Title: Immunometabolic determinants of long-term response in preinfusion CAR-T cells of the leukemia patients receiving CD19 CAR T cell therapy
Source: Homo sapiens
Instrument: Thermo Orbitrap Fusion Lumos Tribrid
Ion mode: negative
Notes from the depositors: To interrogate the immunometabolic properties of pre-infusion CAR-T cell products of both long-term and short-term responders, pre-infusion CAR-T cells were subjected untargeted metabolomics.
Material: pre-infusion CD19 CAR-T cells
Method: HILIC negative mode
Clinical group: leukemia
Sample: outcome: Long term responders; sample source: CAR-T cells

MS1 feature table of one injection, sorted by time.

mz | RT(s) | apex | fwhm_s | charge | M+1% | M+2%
273.0382 | 533 | 5.8e4 | 6 | - | - | -
232.9023 | 533 | 5.1e4 | 27 | - | - | -
208.9837 | 533 | 3.9e4 | 12 | - | - | -
123.9021 | 533 | 3.1e4 | 10 | - | - | -
72.0091 | 533 | 2.7e4 | 70 | - | - | -
132.0302 | 533 | 9.4e4 | 2 | - | - | -
98.9739 | 534 | 1.9e5 | 8 | - | - | -
96.9606 | 534 | 1.5e5 | 7 | - | - | -
312.9425 | 534 | 1.2e5 | 14 | - | - | -
112.9993 | 534 | 3.0e5 | 8 | - | - | -
111.0201 | 534 | 3.0e5 | 15 | - | - | -
88.0041 | 534 | 2.3e5 | 12 | - | - | -
202.4754 | 534 | 1.8e5 | 10 | - | - | -
201.3519 | 534 | 1.7e5 | 2 | - | - | -
532.8414 | 534 | 1.7e5 | 18 | - | - | -
202.8095 | 534 | 1.6e5 | 2 | - | - | -
201.0712 | 534 | 1.5e5 | 8 | - | - | -
178.2921 | 534 | 1.3e5 | 3 | - | - | -
115.0037 | 534 | 1.3e5 | 23 | - | - | -
95.0251 | 534 | 1.2e5 | 26 | - | - | -
201.6819 | 534 | 9.0e4 | 5 | - | - | -
89.8136 | 534 | 8.9e4 | 7 | - | - | -
131.0350 | 534 | 7.4e4 | 7 | - | - | -
300.0489 | 534 | 6.0e4 | 7 | - | - | -
195.0344 | 534 | 5.9e4 | 10 | - | - | -
432.8565 | 534 | 4.0e4 | 13 | - | - | -
157.1235 | 534 | 3.5e4 | 9 | - | - | -
728.7961 | 534 | 3.3e4 | 13 | - | - | -
352.8902 | 535 | 4.5e4 | 14 | - | - | -
212.9709 | 535 | 4.3e4 | 6 | - | - | -
96.9669 | 536 | 1.3e5 | 3 | - | - | -
176.9432 | 536 | 1.2e5 | 19 | - | - | -
195.0534 | 536 | 9.3e4 | 28 | - | - | -
191.0282 | 536 | 7.4e4 | 27 | - | - | -
152.9596 | 536 | 3.3e4 | 4 | - | - | -
202.0454 | 536 | 1.5e5 | 5 | - | - | -
202.1024 | 536 | 1.3e5 | 10 | - | - | -
91.0302 | 536 | 1.3e5 | 8 | - | - | -
202.1055 | 536 | 1.2e5 | 4 | - | - | -
202.1086 | 536 | 1.1e5 | 16 | - | - | -
630.8194 | 536 | 7.0e4 | 16 | - | - | -
212.9806 | 536 | 6.3e4 | 5 | - | - | -
420.0218 | 537 | 2.0e5 | 4 | 1 | 9 | -
318.8767 | 537 | 1.5e5 | 15 | - | - | -
291.0834 | 537 | 1.1e5 | 5 | - | - | -
442.0035 | 537 | 6.9e4 | 4 | - | - | -
218.9327 | 537 | 4.1e4 | 19 | - | - | -
564.7787 | 537 | 4.1e4 | 11 | - | - | -
131.0463 | 537 | 2.6e4 | 9 | - | - | -
434.8644 | 537 | 2.8e5 | 14 | - | - | -
121.0445 | 537 | 1.5e5 | 11 | - | - | -
181.0384 | 537 | 1.0e5 | 13 | - | - | -
444.8199 | 537 | 8.7e4 | 18 | - | - | -
88.0404 | 537 | 6.9e4 | 10 | - | - | -
343.9949 | 537 | 6.0e4 | 8 | - | - | -
247.0933 | 537 | 4.3e4 | 4 | - | - | -
230.0066 | 537 | 4.0e4 | 6 | - | - | -
210.9996 | 537 | 3.3e4 | 10 | - | - | -
312.8601 | 537 | 2.9e4 | 17 | - | - | -
306.9449 | 537 | 2.7e4 | 18 | - | - | -
73.0295 | 538 | 1.9e5 | 8 | - | - | -
129.0194 | 538 | 1.4e5 | 144 | - | - | -
85.0295 | 538 | 7.2e4 | 61 | - | - | -
466.8017 | 538 | 4.8e4 | 14 | - | - | -
279.0151 | 538 | 3.2e4 | 9 | - | - | -
251.9893 | 538 | 3.1e4 | 6 | - | - | -
325.1843 | 538 | 2.9e4 | 9 | - | - | -
274.8726 | 538 | 2.6e4 | 15 | - | - | -
193.0243 | 539 | 1.3e5 | 48 | - | - | -
554.8231 | 539 | 6.1e4 | 10 | - | - | -
176.0282 | 539 | 5.3e4 | 25 | - | - | -
168.9906 | 539 | 5.2e4 | 6 | - | - | -
151.0550 | 539 | 2.9e4 | 44 | - | - | -
294.9934 | 539 | 2.8e4 | 6 | - | - | -
456.1642 | 539 | 3.1e4 | 2 | - | - | -
112.9993 | 540 | 2.8e5 | 7 | - | - | -
202.0359 | 540 | 1.0e5 | 4 | - | - | -
330.9017 | 540 | 3.7e4 | 6 | - | - | -
202.0541 | 540 | 2.1e5 | 3 | - | - | -
276.8952 | 540 | 1.7e5 | 11 | - | - | -
460.0279 | 540 | 1.7e5 | 4 | - | - | -
356.8618 | 540 | 1.6e5 | 19 | - | - | -
482.0095 | 540 | 1.1e5 | 5 | - | - | -
175.9465 | 540 | 9.8e4 | 12 | - | - | -
346.8428 | 540 | 9.1e4 | 19 | - | - | -
131.0350 | 540 | 8.1e4 | 3 | - | - | -
384.0327 | 540 | 7.7e4 | 4 | - | - | -
212.9104 | 540 | 6.3e4 | 54 | - | - | -
330.8700 | 540 | 5.8e4 | 8 | - | - | -
476.8206 | 540 | 5.2e4 | 9 | - | - | -
243.8637 | 540 | 5.2e4 | 15 | - | - | -
396.8539 | 540 | 4.8e4 | 3 | - | - | -
256.9497 | 540 | 3.9e4 | 5 | - | - | -
358.8691 | 540 | 3.8e4 | 5 | - | - | -
235.9131 | 540 | 3.6e4 | 8 | - | - | -
214.9970 | 540 | 3.5e4 | 4 | - | - | -
652.8013 | 540 | 3.3e4 | 10 | - | - | -
214.9059 | 540 | 3.3e4 | 3 | - | - | -
201.9865 | 540 | 3.2e4 | 7 | - | - | -
311.1685 | 540 | 3.0e4 | 50 | - | - | -
174.9380 | 540 | 3.0e4 | 4 | - | - | -
416.8281 | 540 | 2.9e4 | 6 | - | - | -
250.8663 | 540 | 2.7e4 | 7 | - | - | -
456.8465 | 541 | 1.3e5 | 9 | - | - | -
429.0583 | 541 | 7.7e4 | 5 | - | - | -
195.0342 | 541 | 7.3e4 | 6 | - | - | -
428.8474 | 541 | 4.3e4 | 16 | - | - | -
274.9046 | 541 | 4.0e4 | 10 | - | - | -
294.8805 | 541 | 3.6e4 | 5 | - | - | -
253.9241 | 541 | 3.5e4 | 5 | - | - | -
468.8019 | 541 | 2.9e4 | 9 | - | - | -
73.0295 | 542 | 3.0e5 | 6 | - | - | -
91.0302 | 542 | 1.5e5 | 6 | - | - | -
356.9996 | 542 | 1.3e5 | 5 | - | - | -
98.9738 | 542 | 1.0e5 | 6 | - | - | -
298.9314 | 542 | 8.0e4 | 9 | - | - | -
378.9814 | 542 | 6.5e4 | 4 | - | - | -
334.1258 | 542 | 4.1e4 | 3 | - | - | -
248.8661 | 542 | 2.8e4 | 4 | - | - | -
176.9504 | 542 | 2.8e4 | 8 | - | - | -
202.2502 | 542 | 2.6e4 | 6 | - | - | -
140.0118 | 542 | 2.9e5 | 3 | - | - | -
325.0777 | 542 | 1.5e5 | 5 | - | - | -
423.0546 | 542 | 3.3e4 | 4 | - | - | -
166.9752 | 543 | 5.8e4 | 7 | - | - | -
113.0214 | 543 | 2.9e5 | 14 | - | - | -
111.0200 | 543 | 2.8e5 | 4 | - | - | -
88.0040 | 543 | 2.2e5 | 6 | - | - | -
112.0152 | 543 | 1.5e5 | 59 | - | - | -
96.9760 | 543 | 5.1e4 | 8 | - | - | -
94.9807 | 544 | 1.9e5 | 18 | - | - | -
173.0091 | 544 | 9.0e4 | 30 | - | - | -
289.0677 | 544 | 8.2e4 | 3 | - | - | -
577.0038 | 544 | 6.5e4 | 5 | - | - | -
202.0173 | 544 | 5.5e4 | 4 | - | - | -
271.0573 | 544 | 5.4e4 | 3 | - | - | -
463.0668 | 544 | 5.1e4 | 3 | - | - | -
88.0483 | 544 | 3.4e4 | 18 | - | - | -
597.0222 | 544 | 2.2e5 | 6 | 1 | 14 | -
202.4732 | 544 | 1.5e5 | 5 | - | - | -
179.0382 | 544 | 1.1e5 | 71 | - | - | -
575.0396 | 544 | 9.7e4 | 5 | - | - | -
723.2023 | 544 | 8.8e4 | 4 | 1 | 40 | -
553.0583 | 544 | 8.4e4 | 4 | - | - | -
673.0169 | 544 | 5.5e4 | 4 | - | - | -
177.0343 | 544 | 5.5e4 | 38 | - | - | -
399.0604 | 544 | 4.4e4 | 6 | - | - | -
116.0255 | 545 | 1.8e5 | 7 | - | - | -
439.1071 | 545 | 1.7e5 | 5 | 1 | 19 | -
355.0886 | 545 | 1.2e5 | 5 | - | - | -
737.1979 | 545 | 1.0e5 | 4 | 1 | 29 | -
89.2758 | 545 | 7.0e4 | 5 | - | - | -
89.2776 | 545 | 6.0e4 | 4 | - | - | -
520.1053 | 545 | 5.4e4 | 4 | 1 | 41 | -
499.0445 | 545 | 4.3e4 | 6 | - | - | -
617.1351 | 545 | 4.0e4 | 4 | - | - | -
144.0302 | 545 | 3.4e4 | 10 | - | - | -
739.1613 | 545 | 3.3e4 | 3 | - | - | -
497.0373 | 545 | 3.2e4 | 8 | - | - | -
173.0455 | 545 | 2.8e4 | 46 | - | - | -
96.9603 | 546 | 3.2e5 | 7 | - | - | -
98.0247 | 546 | 1.4e5 | 37 | - | - | -
289.0330 | 546 | 1.3e5 | 8 | - | - | -
202.1025 | 546 | 1.3e5 | 5 | - | - | -
195.0555 | 546 | 1.0e5 | 49 | - | - | -
178.2912 | 546 | 9.5e4 | 4 | - | - | -
415.1101 | 546 | 4.7e4 | 2 | - | - | -
411.0232 | 546 | 4.1e4 | 4 | - | - | -
580.0471 | 546 | 3.9e4 | 4 | - | - | -
413.0241 | 546 | 3.6e4 | 4 | - | - | -
157.0142 | 546 | 3.6e4 | 9 | - | - | -
91.0301 | 546 | 1.3e5 | 2 | - | - | -
202.0432 | 546 | 1.1e5 | 7 | - | - | -
252.9519 | 546 | 9.3e4 | 5 | - | - | -
310.9576 | 546 | 8.7e4 | 3 | - | - | -
136.9646 | 546 | 4.5e4 | 5 | - | - | -
198.0531 | 546 | 3.1e4 | 29 | - | - | -
173.1044 | 547 | 3.1e5 | 6 | 1 | 7 | -
73.0295 | 547 | 2.9e5 | 6 | - | - | -
101.0244 | 547 | 1.6e5 | 14 | - | - | -
232.9523 | 547 | 1.5e5 | 5 | - | - | -
175.0248 | 547 | 1.4e5 | 5 | - | - | -
103.0037 | 547 | 1.4e5 | 11 | - | - | -
131.0350 | 547 | 9.4e4 | 20 | - | - | -
214.9418 | 547 | 7.0e4 | 4 | - | - | -
312.9190 | 547 | 5.9e4 | 5 | - | - | -
212.9709 | 547 | 4.2e4 | 11 | - | - | -
294.9080 | 547 | 3.3e4 | 5 | - | - | -
113.0214 | 547 | 3.0e5 | 31 | - | - | -
195.0366 | 547 | 6.2e4 | 16 | - | - | -
293.0632 | 547 | 3.5e4 | 7 | - | - | -
325.0347 | 548 | 1.5e5 | 3 | - | - | -
95.0251 | 548 | 1.1e5 | 3 | - | - | -
131.0826 | 548 | 7.7e4 | 10 | - | - | -
428.0268 | 548 | 5.2e4 | 3 | - | - | -
252.9424 | 548 | 4.3e4 | 5 | - | - | -
89.8135 | 548 | 4.2e4 | 2 | - | - | -
271.0814 | 548 | 3.6e4 | 6 | - | - | -
202.0580 | 549 | 2.3e5 | 2 | - | - | -
197.0494 | 549 | 2.2e5 | 55 | - | - | -
201.6852 | 549 | 1.4e5 | 23 | - | - | -
91.0302 | 549 | 1.3e5 | 4 | - | - | -
194.9367 | 549 | 5.0e4 | 5 | - | - | -
237.9887 | 549 | 2.1e5 | 15 | - | - | -
302.5337 | 549 | 4.0e4 | 4 | - | - | -
290.9680 | 549 | 3.9e4 | 4 | - | - | -
119.0170 | 550 | 2.3e5 | 19 | - | - | -
259.9705 | 550 | 1.7e5 | 15 | - | - | -
726.0342 | 550 | 5.8e4 | 4 | - | - | -
360.0350 | 550 | 5.3e4 | 4 | - | - | -
184.9857 | 550 | 5.2e4 | 10 | - | - | -
219.9775 | 550 | 3.0e4 | 9 | - | - | -
628.0570 | 550 | 1.3e5 | 4 | 1 | 21 | -
145.0983 | 550 | 1.1e5 | 6 | - | - | -
202.8101 | 550 | 5.7e4 | 3 | - | - | -
217.9892 | 550 | 4.7e4 | 19 | - | - | -
246.9502 | 550 | 4.6e4 | 23 | - | - | -
202.1222 | 550 | 3.8e4 | 5 | - | - | -
299.9580 | 550 | 3.1e4 | 46 | - | - | -
191.0331 | 550 | 3.0e4 | 11 | - | - | -
218.0308 | 550 | 2.9e4 | 3 | - | - | -
203.0664 | 551 | 2.8e4 | 4 | - | - | -
201.6863 | 551 | 7.3e4 | 4 | - | - | -
357.9476 | 551 | 6.4e4 | 14 | - | - | -
202.4766 | 551 | 5.7e4 | 7 | - | - | -
379.9294 | 551 | 5.0e4 | 15 | - | - | -
467.0351 | 552 | 5.7e4 | 5 | - | - | -
238.9105 | 552 | 5.6e4 | 14 | - | - | -
565.0121 | 552 | 4.4e4 | 4 | - | - | -
202.1088 | 552 | 3.5e4 | 3 | - | - | -
111.0200 | 552 | 2.8e5 | 9 | - | - | -
222.0149 | 552 | 5.6e4 | 18 | - | - | -
198.9839 | 553 | 2.2e5 | 26 | - | - | -
73.0295 | 553 | 2.0e5 | 5 | - | - | -
613.1406 | 553 | 1.8e5 | 4 | 1 | 23 | -
94.9807 | 553 | 1.6e5 | 20 | - | - | -
475.9896 | 553 | 2.7e4 | 4 | - | - | -
116.0255 | 553 | 1.8e5 | 9 | - | - | -
156.0015 | 553 | 3.5e4 | 41 | - | - | -
121.0445 | 554 | 1.6e5 | 15 | - | - | -
320.0623 | 554 | 1.5e5 | 4 | - | - | -
302.0517 | 554 | 1.3e5 | 5 | - | - | -
240.0512 | 554 | 3.2e4 | 4 | - | - | -
427.0256 | 554 | 3.1e4 | 13 | - | - | -
337.0824 | 554 | 1.3e5 | 3 | - | - | -
204.0142 | 554 | 3.0e4 | 4 | - | - | -
112.9373 | 555 | 2.3e5 | 3 | - | - | -
265.9288 | 555 | 8.7e4 | 24 | - | - | -
154.0623 | 555 | 3.5e4 | 13 | - | - | -
535.0374 | 555 | 2.8e4 | 3 | - | - | -
332.5275 | 555 | 2.6e4 | 5 | - | - | -
111.0201 | 555 | 2.9e5 | 13 | - | - | -
426.0224 | 555 | 2.2e5 | 16 | - | - | -
91.0302 | 555 | 1.4e5 | 11 | - | - | -
116.9286 | 555 | 1.1e5 | 70 | - | - | -
196.9765 | 555 | 8.4e4 | 4 | - | - | -
399.9945 | 555 | 3.5e4 | 8 | - | - | -
202.0362 | 555 | 2.8e4 | 4 | - | - | -
168.0431 | 556 | 2.6e5 | 21 | - | - | -
201.0260 | 556 | 1.1e5 | 20 | - | - | -
378.0126 | 556 | 3.2e4 | 8 | - | - | -
242.0799 | 557 | 2.6e5 | 23 | 1 | 8 | -
119.0170 | 557 | 2.1e5 | 61 | - | - | -
124.1220 | 557 | 2.0e5 | 8 | 1 | 6 | -
280.0356 | 557 | 1.8e5 | 20 | - | - | -
202.0581 | 557 | 1.3e5 | 8 | - | - | -
260.9756 | 557 | 7.9e4 | 38 | - | - | -
355.0884 | 557 | 4.3e4 | 6 | - | - | -
286.9450 | 557 | 3.1e4 | 11 | - | - | -
275.0884 | 557 | 1.1e5 | 3 | - | - | -
98.9558 | 557 | 9.1e4 | 2 | - | - | -
358.8697 | 557 | 2.9e4 | 13 | - | - | -
497.9713 | 557 | 2.8e4 | 7 | - | - | -
73.0295 | 559 | 2.1e5 | 4 | - | - | -
294.9935 | 559 | 4.7e4 | 25 | - | - | -
685.0071 | 559 | 3.0e4 | 4 | - | - | -
79.9574 | 559 | 1.3e5 | 5 | - | - | -
455.0717 | 559 | 1.2e5 | 4 | - | - | -
238.9008 | 559 | 9.6e4 | 6 | - | - | -
254.9040 | 559 | 9.3e4 | 5 | - | - | -
587.0304 | 559 | 7.9e4 | 4 | - | - | -
252.9424 | 559 | 6.4e4 | 4 | - | - | -
196.9236 | 559 | 6.3e4 | 3 | - | - | -
178.9634 | 559 | 5.4e4 | 6 | - | - | -
200.9454 | 559 | 4.9e4 | 5 | - | - | -
202.0272 | 559 | 3.6e4 | 7 | - | - | -
216.9189 | 560 | 3.0e5 | 5 | - | - | -
174.9376 | 560 | 2.9e5 | 5 | - | - | -
216.9093 | 560 | 1.4e5 | 3 | - | - | -
97.9595 | 560 | 7.9e4 | 5 | - | - | -
265.9193 | 560 | 7.4e4 | 5 | - | - | -
293.0124 | 560 | 2.8e4 | 4 | - | - | -
210.9005 | 560 | 2.8e4 | 5 | - | - | -
196.9329 | 560 | 2.7e4 | 6 | - | - | -
202.0306 | 560 | 2.6e4 | 8 | - | - | -
299.0185 | 560 | 6.5e4 | 24 | - | - | -
336.8777 | 560 | 6.5e4 | 5 | - | - | -
201.6823 | 560 | 5.4e4 | 8 | - | - | -
314.8958 | 560 | 5.3e4 | 5 | - | - | -
98.0248 | 561 | 1.3e5 | 18 | - | - | -
85.0044 | 561 | 3.1e5 | 3 | - | - | -
133.0143 | 561 | 2.2e5 | 13 | 1 | 6 | -
115.0401 | 561 | 1.9e5 | 11 | - | - | -
354.0614 | 561 | 1.4e5 | 3 | - | - | -
402.9951 | 561 | 1.2e5 | 13 | - | - | -
230.5297 | 561 | 4.6e4 | 4 | - | - | -
588.0761 | 562 | 4.1e4 | 3 | - | - | -
191.0097 | 562 | 3.4e4 | 22 | - | - | -
114.0276 | 563 | 3.0e5 | 9 | - | - | -
202.0898 | 564 | 2.4e5 | 5 | - | - | -
91.0302 | 565 | 1.4e5 | 5 | - | - | -
201.6859 | 565 | 5.6e4 | 12 | - | - | -
455.0811 | 565 | 3.9e4 | 10 | - | - | -
85.0043 | 565 | 2.9e5 | 5 | - | - | -
338.0665 | 565 | 1.1e5 | 3 | - | - | -
131.0350 | 565 | 7.2e4 | 5 | - | - | -
202.0483 | 565 | 5.9e4 | 7 | - | - | -
289.1155 | 565 | 3.2e4 | 4 | - | - | -
133.0143 | 566 | 2.0e5 | 3 | - | - | -
128.0354 | 566 | 1.7e5 | 3 | - | - | -
124.1220 | 566 | 2.1e5 | 5 | 1 | 7 | -
96.9758 | 566 | 5.7e4 | 7 | - | - | -
174.9542 | 566 | 2.8e4 | 12 | - | - | -
214.9059 | 568 | 2.7e4 | 36 | - | - | -
263.9398 | 568 | 3.8e4 | 26 | - | - | -
91.0302 | 569 | 1.3e5 | 3 | - | - | -
376.0301 | 569 | 5.1e4 | 6 | - | - | -
116.0255 | 569 | 1.7e5 | 19 | - | - | -
131.0350 | 569 | 7.4e4 | 5 | - | - | -
191.0301 | 569 | 4.4e4 | 15 | - | - | -
274.9051 | 569 | 3.5e4 | 37 | - | - | -
338.8987 | 569 | 3.2e4 | 22 | - | - | -
202.0445 | 569 | 3.1e4 | 8 | - | - | -
124.1220 | 570 | 1.9e5 | 3 | - | - | -
133.0143 | 570 | 1.8e5 | 5 | - | - | -
232.9247 | 571 | 2.5e5 | 56 | - | - | -
256.9611 | 571 | 6.1e4 | 35 | - | - | -
256.8956 | 571 | 3.0e4 | 21 | - | - | -
91.0302 | 571 | 1.5e5 | 4 | - | - | -
195.0365 | 571 | 4.9e4 | 11 | - | - | -
191.0119 | 571 | 3.7e4 | 11 | - | - | -
248.8659 | 571 | 3.0e4 | 25 | - | - | -
98.9738 | 572 | 4.7e4 | 3 | - | - | -
604.0705 | 572 | 3.1e4 | 3 | - | - | -
202.0583 | 573 | 1.3e5 | 5 | - | - | -
101.0245 | 573 | 1.4e5 | 22 | - | - | -
334.8731 | 573 | 5.2e4 | 19 | - | - | -
402.0110 | 573 | 2.9e4 | 12 | - | - | -
132.8679 | 573 | 2.8e4 | 29 | - | - | -
166.9839 | 573 | 2.7e4 | 89 | - | - | -
128.0354 | 574 | 1.7e5 | 8 | - | - | -
318.5119 | 574 | 6.9e4 | 3 | - | - | -
96.9760 | 574 | 4.6e4 | 5 | - | - | -
233.9243 | 574 | 3.8e4 | 48 | - | - | -
88.0041 | 574 | 2.3e5 | 28 | - | - | -
94.9807 | 574 | 1.5e5 | 10 | - | - | -
98.9739 | 574 | 4.0e4 | 11 | - | - | -
85.0044 | 575 | 2.5e5 | 4 | - | - | -
96.9730 | 575 | 6.1e4 | 8 | - | - | -
314.9276 | 576 | 2.7e4 | 23 | - | - | -
292.8915 | 576 | 5.7e4 | 25 | - | - | -
292.9458 | 576 | 3.4e4 | 29 | - | - | -
371.0830 | 576 | 2.8e4 | 5 | - | - | -
124.1220 | 577 | 1.9e5 | 9 | - | - | -
116.0255 | 577 | 1.6e5 | 12 | - | - | -
308.8871 | 577 | 4.6e4 | 48 | - | - | -
368.8247 | 577 | 4.5e4 | 21 | - | - | -
292.9136 | 578 | 8.5e4 | 25 | - | - | -
254.9592 | 578 | 7.6e4 | 43 | - | - | -
330.8695 | 578 | 5.3e4 | 23 | - | - | -
201.6855 | 578 | 4.7e4 | 8 | - | - | -
115.0401 | 579 | 1.9e5 | 10 | - | - | -
121.0296 | 579 | 1.7e5 | 10 | - | - | -
579.0272 | 579 | 5.5e4 | 4 | - | - | -
202.0543 | 579 | 5.9e4 | 11 | - | - | -
392.0727 | 580 | 3.1e4 | 6 | - | - | -
310.9022 | 580 | 3.4e4 | 24 | - | - | -
133.0143 | 581 | 2.3e5 | 13 | - | - | -
128.0354 | 581 | 1.7e5 | 6 | - | - | -
202.0578 | 582 | 1.2e5 | 4 | - | - | -
231.9784 | 582 | 8.8e4 | 84 | - | - | -
202.0896 | 582 | 1.9e5 | 17 | - | - | -
236.9712 | 582 | 1.0e5 | 114 | - | - | -
201.6829 | 582 | 5.5e4 | 7 | - | - | -
111.0201 | 583 | 3.0e5 | 23 | - | - | -
115.0401 | 583 | 1.8e5 | 4 | - | - | -
114.0197 | 583 | 1.2e5 | 27 | - | - | -
154.9474 | 584 | 1.0e5 | 55 | - | - | -
298.9190 | 584 | 7.0e4 | 24 | - | - | -
314.8931 | 584 | 5.2e4 | 21 | - | - | -
434.8518 | 584 | 2.9e4 | 9 | - | - | -
234.9215 | 584 | 2.8e4 | 40 | - | - | -
196.9947 | 584 | 8.1e4 | 55 | - | - | -
202.4735 | 584 | 4.9e4 | 3 | - | - | -
174.9545 | 584 | 3.5e4 | 33 | - | - | -
85.0043 | 585 | 2.5e5 | 6 | - | - | -
91.0302 | 585 | 1.5e5 | 4 | - | - | -
115.0400 | 585 | 2.0e5 | 5 | - | - | -
129.0558 | 585 | 1.6e5 | 24 | - | - | -
202.0963 | 587 | 7.8e4 | 15 | - | - | -
